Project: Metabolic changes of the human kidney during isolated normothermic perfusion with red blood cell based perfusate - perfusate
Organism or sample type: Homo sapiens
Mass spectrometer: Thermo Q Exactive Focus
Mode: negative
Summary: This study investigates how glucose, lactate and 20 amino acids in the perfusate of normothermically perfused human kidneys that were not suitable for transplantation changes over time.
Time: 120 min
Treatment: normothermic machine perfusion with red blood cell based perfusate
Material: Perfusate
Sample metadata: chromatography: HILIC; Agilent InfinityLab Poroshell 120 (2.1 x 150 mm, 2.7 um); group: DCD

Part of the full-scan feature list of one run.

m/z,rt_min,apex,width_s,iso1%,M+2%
249.113,2.05,3.0e4,3,-,-
163.040,2.05,1.2e5,4,-,-
271.228,2.05,8.7e4,4,-,-
155.865,2.05,7.0e4,7,-,-
97.965,2.05,6.2e4,21,-,-
155.108,2.05,5.3e4,9,-,-
213.149,2.05,3.9e4,9,-,-
311.222,2.05,3.4e4,3,-,-
356.171,2.05,3.3e4,3,-,-
449.364,2.05,3.3e4,8,-,-
149.108,2.06,2.7e5,59,-,-
138.890,2.06,8.6e4,9,-,-
180.842,2.06,8.1e4,4,-,-
215.129,2.06,4.3e4,3,-,-
140.919,2.06,4.0e4,5,-,-
329.152,2.07,1.1e5,4,19,35
153.868,2.07,1.0e5,6,-,-
127.001,2.07,6.1e4,12,-,-
178.815,2.07,5.1e4,6,-,-
208.845,2.07,5.1e4,17,-,-
208.790,2.07,4.3e4,7,-,-
232.950,2.07,4.0e4,5,-,-
230.952,2.07,3.6e4,4,-,-
237.061,2.07,3.3e4,4,-,-
209.129,2.07,3.0e4,48,-,-
167.837,2.07,7.9e4,10,-,-
171.831,2.07,5.3e4,15,-,-
187.051,2.07,3.4e4,11,-,-
259.820,2.08,3.4e4,6,-,-
258.822,2.08,3.0e4,5,-,-
169.834,2.09,1.0e5,19,-,-
192.078,2.09,3.8e4,32,-,-
228.963,2.09,3.7e4,14,-,-
575.468,2.10,3.3e4,7,-,-
595.494,2.11,1.2e5,7,41,-
136.877,2.11,9.1e4,10,-,-
230.801,2.11,5.5e4,11,-,-
231.803,2.11,4.5e4,11,-,-
228.803,2.11,4.4e4,9,-,-
163.076,2.11,4.0e4,38,-,-
125.900,2.11,3.4e4,7,-,-
127.076,2.11,3.3e4,21,-,-
261.822,2.11,3.2e4,6,-,-
447.348,2.11,3.2e4,9,-,-
127.040,2.11,5.8e4,55,-,-
236.799,2.11,5.4e4,11,-,-
234.802,2.11,5.0e4,11,-,-
130.095,2.11,5.0e4,10,-,-
233.799,2.11,4.7e4,3,-,-
144.045,2.11,2.9e4,9,-,-
138.875,2.12,8.7e4,11,-,-
140.872,2.12,4.4e4,10,-,-
232.801,2.12,3.9e4,10,-,-
201.983,2.12,3.3e4,19,-,-
185.118,2.13,1.3e5,14,-,-
244.138,2.13,5.6e4,5,-,-
539.431,2.13,3.8e4,8,-,-
594.481,2.13,3.4e4,8,-,-
192.911,2.15,1.0e5,20,-,-
196.903,2.15,8.8e4,17,-,-
135.045,2.15,3.4e4,11,-,-
165.092,2.15,3.1e4,10,-,-
316.890,2.16,1.0e5,28,23,-
593.478,2.16,7.3e4,8,-,-
325.055,2.16,3.8e4,3,-,-
125.900,2.17,3.4e4,7,-,-
139.076,2.18,7.2e4,12,-,-
180.856,2.19,4.2e4,96,-,-
176.859,2.22,1.0e5,98,-,-
204.942,2.22,3.7e4,30,-,-
162.934,2.22,3.7e4,32,-,-
184.858,2.22,3.0e4,97,-,-
177.860,2.25,1.4e5,99,-,-
187.134,2.27,6.1e4,20,-,-
229.020,2.29,3.9e4,15,-,-
183.934,2.29,3.2e4,24,-,-
178.859,2.30,1.5e5,98,-,-
136.863,2.34,1.6e5,74,-,-
453.176,2.34,9.0e4,14,-,-
204.976,2.34,6.1e4,11,-,-
255.056,2.34,1.4e5,23,-,-
179.860,2.36,8.1e4,99,-,-
181.857,2.43,3.0e4,76,-,-
145.087,2.49,3.4e4,54,-,-
187.003,2.52,2.4e5,20,6,-
136.898,2.55,4.5e4,6,-,-
189.000,2.57,7.9e4,20,-,-
248.080,2.57,3.2e4,4,-,-
202.051,2.59,6.4e4,17,-,-
182.861,2.65,8.9e4,97,-,-
174.861,2.65,1.4e5,97,-,-
197.076,2.69,5.7e4,34,-,-
195.079,2.71,1.8e5,36,-,-
179.856,2.71,4.0e4,96,-,-
157.062,2.74,4.7e4,22,-,-
151.061,2.87,8.3e4,29,-,-
124.991,2.89,2.2e5,40,-,-
267.073,2.90,8.5e4,24,-,-
180.859,2.92,2.2e5,97,-,-
193.038,2.92,3.9e4,18,-,-
554.129,2.97,4.5e4,27,-,-
230.990,2.97,4.1e4,20,-,-
182.856,2.98,7.0e4,97,-,-
222.080,2.98,6.6e4,63,-,-
233.039,3.00,3.8e4,39,-,-
319.240,3.02,3.9e4,83,-,-
116.004,3.03,1.9e5,105,-,-
516.156,3.03,1.4e5,31,28,-
200.931,3.03,1.1e5,96,-,-
279.039,3.04,2.5e5,24,12,34
552.132,3.05,1.2e5,30,-,-
189.000,3.06,6.9e4,26,-,-
174.059,3.10,9.3e4,59,-,-
153.030,3.10,3.4e4,25,-,-
134.989,3.11,3.7e4,8,-,-
553.135,3.11,3.5e4,28,-,-
122.033,3.11,3.1e4,30,-,-
174.008,3.13,6.5e4,28,-,-
152.023,3.16,1.1e5,26,-,-
96.922,3.18,1.6e5,113,-,-
222.010,3.18,6.1e4,71,-,-
324.944,3.18,4.3e4,42,-,-
136.028,3.20,1.6e5,29,-,-
172.005,3.21,4.6e4,26,-,-
279.011,3.21,1.2e5,25,-,-
118.001,3.22,1.2e5,103,-,-
172.011,3.24,1.9e5,28,-,-
134.990,3.25,3.3e4,4,-,-
838.667,3.26,3.8e4,31,-,-
92.025,3.26,1.9e5,28,-,-
165.055,3.26,9.4e4,44,-,-
135.074,3.27,3.6e4,16,-,-
277.014,3.27,1.1e5,26,-,-
436.487,3.29,3.8e4,7,-,-
461.990,3.29,4.2e4,29,-,-
180.947,3.31,3.2e4,35,-,-
283.051,3.32,4.3e4,28,-,-
837.335,3.32,4.1e4,24,-,-
198.934,3.34,7.7e4,95,-,-
356.915,3.34,4.1e4,32,-,-
838.999,3.34,3.8e4,36,-,-
437.487,3.34,3.4e4,1,-,-
411.983,3.35,4.1e4,10,-,-
330.481,3.35,1.2e5,29,-,-
460.992,3.35,1.1e5,29,-,-
356.982,3.35,9.1e4,28,-,-
515.992,3.35,4.8e4,21,-,-
305.976,3.35,4.6e4,28,-,-
695.996,3.35,4.0e4,5,-,-
488.492,3.35,3.1e4,13,-,-
91.967,3.36,1.5e5,43,-,-
329.482,3.36,1.4e5,29,-,-
281.054,3.36,1.3e5,31,-,-
299.985,3.36,6.3e4,28,-,-
258.921,3.36,6.3e4,37,-,-
158.049,3.36,3.0e4,51,-,-
312.908,3.37,1.3e5,48,28,-
187.019,3.37,3.2e4,41,-,-
246.982,3.37,1.0e5,29,-,-
276.931,3.37,1.0e5,42,-,-
169.007,3.37,7.9e4,91,-,-
499.656,3.37,4.6e4,15,-,-
311.912,3.37,3.9e4,36,-,-
408.987,3.37,3.2e4,23,-,-
464.986,3.38,1.2e5,31,18,-
838.001,3.38,6.7e4,16,-,-
498.324,3.38,5.2e4,12,-,-
489.491,3.38,3.6e4,21,-,-
353.987,3.38,3.2e4,25,-,-
141.973,3.38,3.0e4,30,-,-
836.004,3.38,5.3e4,20,-,-
944.003,3.38,4.6e4,3,-,-
199.954,3.39,4.9e4,41,-,-
836.670,3.39,4.3e4,15,-,-
358.979,3.39,4.3e4,31,-,-
839.998,3.39,4.0e4,9,-,-
466.983,3.40,6.1e4,31,-,-
281.008,3.40,4.2e4,23,-,-
141.011,3.40,3.1e4,26,-,-
496.993,3.40,3.0e4,10,-,-
381.487,3.40,3.0e4,13,-,-
463.987,3.40,4.3e4,15,-,-
143.970,3.40,3.1e4,38,-,-
80.975,3.40,2.9e4,53,-,-
314.905,3.41,6.0e4,44,-,-
303.979,3.41,1.1e5,29,-,-
498.990,3.41,6.0e4,11,-,-
94.990,3.42,1.3e5,44,-,-
328.484,3.42,1.1e5,30,-,-
355.984,3.42,7.2e4,30,-,-
357.981,3.42,5.1e4,9,-,-
96.987,3.42,4.2e4,7,-,-
500.322,3.42,4.0e4,19,-,-
517.989,3.42,3.7e4,30,-,-
382.485,3.42,3.0e4,9,-,-
199.970,3.43,1.9e5,37,-,-
695.331,3.43,4.0e4,7,-,-
458.995,3.43,3.8e4,33,-,-
250.976,3.43,1.0e5,33,-,-
332.478,3.43,4.5e4,17,-,-
